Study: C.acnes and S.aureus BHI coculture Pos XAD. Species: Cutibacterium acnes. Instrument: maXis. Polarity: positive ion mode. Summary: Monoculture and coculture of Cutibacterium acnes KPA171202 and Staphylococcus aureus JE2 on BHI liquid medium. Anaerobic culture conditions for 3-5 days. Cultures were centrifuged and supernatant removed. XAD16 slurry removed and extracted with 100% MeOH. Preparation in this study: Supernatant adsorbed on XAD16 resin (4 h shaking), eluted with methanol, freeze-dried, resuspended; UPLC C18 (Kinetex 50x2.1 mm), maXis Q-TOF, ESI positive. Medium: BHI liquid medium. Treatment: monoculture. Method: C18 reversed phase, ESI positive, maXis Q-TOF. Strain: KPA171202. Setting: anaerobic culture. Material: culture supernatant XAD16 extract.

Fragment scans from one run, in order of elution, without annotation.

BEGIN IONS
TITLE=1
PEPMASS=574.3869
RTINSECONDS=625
157.1224 107
158.1241 20
200.0882 11
206.1391 13
215.1621 34
251.1423 11
274.2064 10
283.1258 10
303.0613 10
353.2283 12
371.2389 22
389.2409 12
430.2813 17
447.2953 17
448.2881 11
487.3260 11
545.3671 16
546.3747 12
563.3741 11
574.3866 999
END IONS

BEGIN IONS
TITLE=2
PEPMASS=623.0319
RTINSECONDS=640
247.9278 45
269.9347 60
287.9525 47
289.9375 78
290.9274 65
291.9423 65
292.9212 46
309.9590 41
311.9430 41
331.9495 80
351.9603 146
354.9423 40
373.9604 55
393.9712 301
395.9691 43
413.9724 129
414.9684 39
415.9737 122
455.9879 243
456.9851 42
457.9825 54
475.9924 232
477.9897 433
478.9803 76
540.0052 897
541.0027 107
558.0153 340
623.0314 999
END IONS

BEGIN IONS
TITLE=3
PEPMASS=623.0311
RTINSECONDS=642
229.0947 49
267.9374 42
269.9383 44
287.9492 46
289.9408 90
290.9236 41
291.9394 72
331.9515 94
333.9469 36
351.9609 58
353.9571 50
373.9623 48
393.9699 207
394.9667 38
413.9722 138
415.9734 138
416.9518 52
455.9808 138
457.9817 64
475.9900 164
477.9851 284
478.9946 37
494.0031 36
540.0055 874
541.0074 182
558.0143 208
559.0165 51
623.0299 999
END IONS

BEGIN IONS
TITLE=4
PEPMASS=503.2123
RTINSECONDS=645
130.0675 135
146.0607 42
148.0619 32
156.0782 62
173.0908 30
183.0890 185
184.0752 637
185.0776 92
188.0748 43
199.1088 48
211.0922 40
229.0449 28
229.0964 999
230.1035 192
231.0659 38
231.0994 47
247.1293 62
252.0962 32
255.1432 34
257.0905 70
261.0652 34
276.1133 32
281.0915 28
282.1662 33
356.1652 29
437.1956 35
501.1695 33
503.2160 56
END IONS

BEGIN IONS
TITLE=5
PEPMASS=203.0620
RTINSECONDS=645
99.0460 63
119.0573 59
150.1033 57
158.1187 87
159.0891 117
161.1099 73
163.0294 57
163.0946 57
164.0374 100
164.1005 67
176.1134 51
187.0473 61
188.0383 310
188.0773 66
203.0617 999
END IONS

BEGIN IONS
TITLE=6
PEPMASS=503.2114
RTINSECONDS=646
130.0651 150
156.0739 35
176.0689 34
183.0922 254
184.0768 563
185.0807 68
188.0734 45
199.0943 28
229.0647 38
229.0971 999
230.0994 116
231.1084 33
247.1291 32
254.1320 33
256.1538 27
257.0900 170
261.1422 28
264.0712 39
265.1352 36
271.1022 35
282.1359 29
283.1377 64
293.1300 30
309.1143 40
356.1580 28
466.0866 36
501.1415 58
501.3863 64
END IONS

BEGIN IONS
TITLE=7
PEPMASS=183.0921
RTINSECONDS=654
98.0989 49
107.0765 41
115.0525 149
116.0577 62
119.0523 49
123.1184 43
140.0818 51
142.0653 107
146.0609 39
167.0604 54
168.0696 68
181.0715 66
183.0907 999
END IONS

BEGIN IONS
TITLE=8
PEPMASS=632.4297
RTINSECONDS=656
129.0734 56
157.1216 463
158.0401 59
159.1413 57
184.0723 74
206.1402 55
215.1619 200
229.0991 58
233.1643 65
239.1411 63
255.1701 77
275.1091 96
314.2069 56
320.1588 117
323.2435 57
353.2271 71
355.0646 72
356.1700 75
371.2330 64
381.1682 62
451.1974 64
503.3116 65
574.2585 68
592.1730 58
629.2255 64
630.2267 63
630.5669 60
632.4336 999
END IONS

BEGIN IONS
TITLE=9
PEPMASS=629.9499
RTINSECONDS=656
100.0799 210
157.1225 999
183.1498 122
206.1374 162
211.1401 205
215.1663 330
223.0657 125
229.1516 160
267.0421 124
268.9695 105
275.1125 164
286.0801 115
292.0513 122
303.1237 106
313.1952 109
326.2096 113
331.2516 212
353.2199 147
355.1648 149
365.0946 122
411.2788 206
425.1264 166
427.2446 106
429.2919 145
469.3103 114
515.1868 125
545.3510 107
559.5182 202
END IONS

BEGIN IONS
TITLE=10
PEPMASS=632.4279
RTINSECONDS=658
101.0748 36
157.1203 221
158.1216 45
166.0552 36
171.0442 36
211.1393 47
215.1718 54
229.0964 66
229.1520 64
273.2041 80
295.1928 50
309.1264 42
309.2327 51
310.0215 43
331.2554 61
333.9984 34
335.0703 34
371.2355 58
429.2783 36
430.1944 36
459.2128 37
485.3019 36
487.3222 55
588.2189 37
629.5579 58
630.2495 52
630.3136 40
632.4276 999
END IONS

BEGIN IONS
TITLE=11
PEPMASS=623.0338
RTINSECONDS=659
118.0864 49
204.9804 72
212.1432 53
287.9438 68
289.9403 98
291.9457 98
309.9560 50
311.9402 56
329.9523 54
331.9482 147
333.9507 77
334.9355 62
351.9587 128
393.9727 298
413.9741 163
415.9716 206
455.9814 236
457.9808 60
475.9916 262
477.9867 565
478.9956 79
479.9995 53
540.0046 999
541.0038 144
557.9150 50
558.0124 366
559.0281 66
623.0299 885
END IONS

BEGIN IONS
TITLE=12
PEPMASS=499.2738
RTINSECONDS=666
116.0704 40
143.0794 44
156.0776 40
158.9711 44
166.0562 43
183.0856 40
184.0739 200
188.0702 58
201.0259 45
229.0438 42
229.0949 169
234.1258 43
257.0462 50
294.0841 53
303.0664 50
306.1391 46
317.1141 60
325.0609 42
334.2556 42
345.1127 45
410.2053 46
439.1524 43
499.2766 999
END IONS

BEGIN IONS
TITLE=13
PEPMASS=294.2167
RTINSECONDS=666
125.0715 294
134.0922 95
136.1123 56
151.0876 132
152.1081 63
158.0393 53
161.0704 58
164.1083 118
194.1347 59
201.1060 54
221.1663 182
222.1678 73
224.0885 64
238.1289 63
247.1465 227
248.1447 114
249.1578 999
250.1685 131
251.0794 56
292.2050 134
294.2148 227
END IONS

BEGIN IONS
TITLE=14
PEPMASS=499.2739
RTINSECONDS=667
120.0827 37
132.0697 43
144.0892 36
146.0540 38
149.0630 43
156.9923 36
176.0634 54
183.0876 50
184.0765 107
185.0583 36
187.0739 39
188.0677 39
195.0249 39
229.0993 163
239.0206 41
251.1371 36
253.0420 43
266.0753 50
305.0805 36
326.0938 38
381.0948 43
409.2558 61
410.2495 41
437.1941 43
458.1600 37
496.3314 45
497.1894 52
499.2744 999
END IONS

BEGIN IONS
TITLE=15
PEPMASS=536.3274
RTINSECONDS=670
148.0036 27
155.1168 39
174.0175 26
176.0613 35
253.0403 92
271.0523 46
281.2681 35
281.2937 164
282.2790 999
283.2807 187
299.3040 129
300.3097 54
309.1002 126
332.0958 50
333.1026 26
346.2069 26
349.1203 27
363.1729 41
365.1661 187
366.1739 39
390.1513 29
399.0879 29
421.2277 31
467.1859 27
493.2538 40
499.2713 113
505.2531 27
517.2477 33
END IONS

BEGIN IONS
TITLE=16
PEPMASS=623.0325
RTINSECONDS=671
125.9896 84
206.9667 64
222.0433 93
227.9719 64
229.0972 90
269.9482 113
307.1003 67
311.9498 63
353.9599 73
371.9649 80
373.9685 88
391.9747 69
393.9624 200
411.9708 64
413.9789 202
415.9713 238
416.9733 87
455.9808 174
457.9783 85
475.9854 382
477.9940 236
478.9813 68
540.0057 999
541.0021 80
558.0145 288
559.0244 102
621.2377 94
623.0296 791
END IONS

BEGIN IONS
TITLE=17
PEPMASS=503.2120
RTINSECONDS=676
130.0626 101
148.0589 41
162.0540 48
163.0795 43
174.0180 42
182.0760 40
183.0896 270
184.0748 683
185.0767 60
188.0684 52
199.0884 49
205.9724 44
211.0363 44
229.0969 999
230.1037 133
257.0845 54
265.1288 56
283.1432 53
293.1279 51
299.0383 37
323.1820 38
346.1097 66
391.1983 43
392.1253 86
437.1991 59
483.1829 37
501.3601 53
503.2176 43
END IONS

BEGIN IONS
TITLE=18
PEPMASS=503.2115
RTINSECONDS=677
130.0653 78
156.0808 58
160.0327 36
170.0622 39
183.0930 205
184.0247 37
184.0745 527
185.0762 96
188.0715 139
194.0610 66
199.1002 59
200.1129 36
210.0482 36
227.0135 35
229.0688 40
229.0973 999
230.0946 64
233.1324 42
251.0362 44
257.0890 52
265.1339 45
299.0469 58
302.0403 37
311.1355 44
346.1099 69
375.2460 35
437.1929 123
501.3829 54
END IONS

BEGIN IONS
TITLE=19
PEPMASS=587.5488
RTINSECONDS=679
125.1290 51
147.0831 50
155.1230 55
169.0646 83
177.0651 52
180.0626 55
185.1069 63
188.0712 78
200.9762 52
212.1459 52
224.1171 61
251.0334 57
257.1147 51
268.0636 61
286.1278 64
311.2085 52
340.1021 81
370.0107 52
379.2010 56
420.1119 50
452.0030 61
474.1174 50
477.1880 61
587.5475 999
END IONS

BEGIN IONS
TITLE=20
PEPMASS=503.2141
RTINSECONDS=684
130.0648 73
140.1440 54
157.0845 68
159.0953 69
172.0374 50
183.0926 292
184.0747 960
185.0781 85
185.1057 58
188.0685 188
194.0610 59
201.0735 55
211.0890 69
212.0722 71
213.0588 52
229.0981 999
230.1070 83
233.0663 57
247.1349 76
255.1468 62
265.1282 52
283.1339 77
298.1074 67
310.1096 52
445.1779 60
447.2810 56
459.1210 90
501.1608 89
END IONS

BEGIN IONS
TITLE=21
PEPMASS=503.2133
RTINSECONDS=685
98.1031 59
125.0210 46
156.0764 66
176.0671 89
183.0919 171
184.0748 413
185.0783 64
188.0704 172
199.1111 69
200.0646 43
209.9774 46
212.0391 44
213.0481 47
229.0965 999
230.0913 138
237.1216 39
239.1117 42
257.0950 40
265.1299 49
295.1677 43
297.2690 46
317.0649 55
328.1603 54
353.0823 59
437.1918 110
458.1965 45
500.2994 46
501.3703 90
END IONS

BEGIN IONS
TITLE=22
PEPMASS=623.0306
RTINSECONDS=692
109.9973 109
120.9997 112
134.9990 101
167.0788 99
191.9610 194
226.0004 103
245.9400 127
269.9406 161
274.9229 119
287.1393 102
288.1238 115
289.9465 152
311.0032 167
317.1653 108
331.9452 158
351.9530 144
393.9711 213
416.9459 129
417.3588 116
455.9888 165
476.0028 347
477.9876 391
540.0081 803
553.1455 101
554.2266 148
558.0157 240
621.2589 129
623.0316 999
END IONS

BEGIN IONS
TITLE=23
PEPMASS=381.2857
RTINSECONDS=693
118.9587 63
126.0937 119
127.0961 75
149.0577 72
172.9830 77
176.0653 156
178.0817 139
180.1046 74
208.0974 80
211.1433 65
225.1579 193
234.1119 469
235.1113 100
236.1234 137
237.1223 98
263.1764 148
265.1609 96
266.1404 90
273.1495 85
279.1694 272
291.1682 999
292.1726 153
293.1889 88
309.2255 71
322.2113 111
336.2267 935
337.2335 200
381.2852 928
END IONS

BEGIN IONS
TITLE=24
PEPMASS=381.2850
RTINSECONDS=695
112.0768 160
126.0873 190
127.0903 70
149.0592 84
157.1345 63
166.0840 87
178.0849 170
179.0900 65
180.0963 66
185.9800 63
194.0838 62
206.1155 118
225.1599 161
234.1120 385
235.1035 68
235.1440 64
236.1285 222
250.1387 64
263.1410 66
279.1724 164
291.1689 979
292.1706 66
293.1889 131
336.1932 112
336.2261 964
337.2325 88
340.1189 72
381.2836 999
END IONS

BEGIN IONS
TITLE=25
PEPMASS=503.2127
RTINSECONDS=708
104.0539 39
130.0652 111
148.0596 40
153.0265 37
159.0860 39
172.0722 52
176.0620 60
183.0900 196
184.0740 531
188.0008 54
188.0698 71
194.0200 41
229.0956 999
230.1075 37
255.1526 59
257.0934 50
282.1574 48
291.2272 37
300.1252 41
313.1302 36
339.1575 62
346.1190 46
373.1398 38
392.1151 37
437.1897 178
445.2006 38
501.3728 51
503.2166 42
END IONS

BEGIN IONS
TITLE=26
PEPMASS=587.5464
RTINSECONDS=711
175.0333 109
195.0474 49
232.0485 40
251.0310 48
269.1092 54
271.0152 42
272.0533 50
315.1896 45
316.1011 39
338.0437 40
348.1203 42
375.1224 41
393.1376 39
398.1335 52
427.1658 57
430.1954 43
519.2552 66
523.2419 51
525.1893 39
531.3148 40
545.1968 42
587.5469 999
END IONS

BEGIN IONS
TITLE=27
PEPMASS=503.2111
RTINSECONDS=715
130.0693 62
148.0575 102
159.0963 56
168.1035 67
175.0385 80
176.0680 115
183.0905 181
184.0748 492
185.0782 69
194.9888 52
201.1302 61
206.0883 60
212.0739 95
229.0970 999
230.0954 202
247.1281 70
255.1461 101
257.0895 73
280.0908 51
300.0925 80
320.1162 54
346.1151 53
372.0936 78
392.1215 78
437.1864 83
460.1518 56
500.2790 52
501.3793 73
END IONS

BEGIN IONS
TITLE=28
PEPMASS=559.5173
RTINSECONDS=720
162.0497 47
200.0656 53
253.0426 50
264.0595 50
268.0687 47
313.0568 68
324.0333 47
332.1709 49
333.1437 52
342.1099 61
349.0345 53
369.1760 73
384.0919 47
384.1178 51
427.1650 53
557.2061 75
559.5126 999
END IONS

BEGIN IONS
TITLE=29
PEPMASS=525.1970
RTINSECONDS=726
127.0892 60
150.0939 66
152.0367 87
170.0441 89
195.9911 80
205.0750 153
251.0807 273
252.0768 160
253.0926 162
255.0894 75
268.1328 64
269.1080 999
270.1136 177
287.1032 118
295.0909 434
296.0904 88
306.1545 280
352.1602 217
368.1017 152
418.2746 66
452.1805 340
480.1793 108
481.2085 380
481.2806 71
522.6155 89
523.2568 95
523.5966 69
525.2045 255
END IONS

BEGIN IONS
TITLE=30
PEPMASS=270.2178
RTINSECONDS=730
98.0567 130
122.0920 80
124.0737 134
139.0759 56
140.1077 281
141.1102 51
167.0694 75
167.1189 212
168.1006 133
169.0853 134
174.0989 54
179.1185 134
196.0638 65
196.1336 85
207.1507 307
224.1194 107
225.1294 67
225.1610 999
226.1446 426
226.2532 62
227.1518 104
230.1450 62
254.2467 115
END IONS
